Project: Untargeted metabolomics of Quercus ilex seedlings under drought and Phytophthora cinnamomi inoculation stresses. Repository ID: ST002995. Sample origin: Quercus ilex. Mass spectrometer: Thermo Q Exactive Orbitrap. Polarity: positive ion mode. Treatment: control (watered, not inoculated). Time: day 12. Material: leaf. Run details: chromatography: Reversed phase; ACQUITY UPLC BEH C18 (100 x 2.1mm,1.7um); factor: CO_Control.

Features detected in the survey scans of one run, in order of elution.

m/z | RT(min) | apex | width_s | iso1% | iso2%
283.085 | 8.20 | 2.3e6 | 3 | 13 | -
269.105 | 8.20 | 1.8e6 | 3 | - | -
673.391 | 8.21 | 1.1e7 | 3 | 42 | 10
167.106 | 8.21 | 3.4e6 | 4 | 11 | -
263.056 | 8.21 | 2.6e6 | 18 | - | -
541.297 | 8.21 | 2.1e6 | 4 | 26 | -
121.101 | 8.21 | 2.0e6 | 4 | 10 | -
489.357 | 8.21 | 1.6e6 | 3 | 41 | 39
223.063 | 8.21 | 1.5e6 | 15 | - | -
311.148 | 8.21 | 1.6e6 | 4 | 19 | -
261.182 | 8.22 | 2.7e6 | 3 | 20 | -
379.172 | 8.22 | 2.1e6 | 3 | 19 | -
383.276 | 8.23 | 9.5e6 | 3 | 21 | -
325.273 | 8.23 | 1.9e6 | 3 | 20 | -
127.979 | 8.24 | 1.6e6 | 213 | - | -
528.217 | 8.24 | 2.2e6 | 3 | 52 | -
539.281 | 8.25 | 2.5e6 | 4 | 28 | -
279.193 | 8.25 | 2.0e6 | 5 | 15 | -
572.243 | 8.27 | 2.1e6 | 3 | 61 | -
259.094 | 8.28 | 2.0e6 | 3 | 16 | -
203.179 | 8.29 | 5.5e6 | 7 | 15 | -
251.161 | 8.30 | 2.2e6 | 3 | 14 | -
425.250 | 8.31 | 2.0e6 | 3 | 22 | -
531.349 | 8.33 | 3.8e6 | 6 | 31 | -
423.234 | 8.33 | 2.0e6 | 3 | 22 | -
140.068 | 8.33 | 1.9e6 | 57 | - | -
555.276 | 8.35 | 5.0e6 | 4 | 31 | -
255.156 | 8.36 | 1.5e6 | 4 | 16 | -
557.292 | 8.37 | 2.2e6 | 7 | 30 | -
282.203 | 8.38 | 1.7e6 | 3 | 17 | -
367.281 | 8.39 | 1.3e7 | 3 | 21 | 2
309.278 | 8.42 | 1.8e6 | 6 | 23 | -
525.302 | 8.42 | 1.6e6 | 3 | 28 | -
529.334 | 8.42 | 9.0e6 | 4 | 27 | -
249.146 | 8.42 | 3.3e6 | 3 | 15 | -
273.153 | 8.42 | 2.1e6 | 3 | 31 | -
291.268 | 8.42 | 2.0e6 | 6 | 21 | -
341.266 | 8.44 | 3.0e6 | 3 | 20 | -
537.266 | 8.44 | 2.1e6 | 3 | 33 | -
249.109 | 8.44 | 1.8e6 | 3 | 14 | -
